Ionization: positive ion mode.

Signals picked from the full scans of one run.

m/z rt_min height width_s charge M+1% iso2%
706.640 17.77 6.2e1 5 - - -
734.705 17.77 6.1e1 4 - - -
617.519 17.77 5.9e1 3 - - -
661.569 17.77 5.3e1 3 - - -
657.548 17.77 5.2e1 3 - - -
524.472 17.77 4.9e1 7 - - -
710.620 17.77 4.3e1 5 - - -
714.612 17.77 4.3e1 4 - - -
273.159 17.77 3.5e1 3 - - -
556.520 17.77 3.5e1 5 - - -
446.859 17.77 3.0e1 5 - - -
338.322 17.77 2.3e1 4 - - -
640.565 17.78 6.6e1 3 - - -
619.534 17.78 6.5e1 7 - - -
666.612 17.78 6.1e1 4 - - -
1021.553 17.78 4.2e1 5 - - -
654.624 17.78 3.9e1 4 - - -
569.540 17.78 2.7e1 6 - - -
521.443 17.78 2.6e1 7 - - -
541.512 17.78 2.0e1 6 - - -
642.542 17.78 6.2e1 15 - - -
631.536 17.78 5.9e1 4 - - -
603.510 17.78 5.3e1 8 - - -
522.463 17.78 5.3e1 3 - - -
616.519 17.79 6.5e1 2 - - -
675.593 17.79 5.2e1 9 - - -
559.453 17.79 3.8e1 9 - - -
117.965 17.83 7.3e1 3 - - -
100.017 17.83 6.4e1 2 - - -
102.512 17.83 5.4e1 2 - - -
301.871 17.83 4.5e1 3 - - -
178.989 17.83 3.4e1 5 - - -
421.769 17.83 8.5e1 2 - - -
115.969 17.83 8.1e1 4 - - -
183.963 17.83 5.1e1 4 - - -
449.233 17.83 4.5e1 3 - - -
240.875 17.83 4.2e1 2 - - -
516.687 17.84 2.6e1 3 - - -
475.688 17.84 2.5e1 2 - - -
358.789 17.85 4.2e1 7 - - -
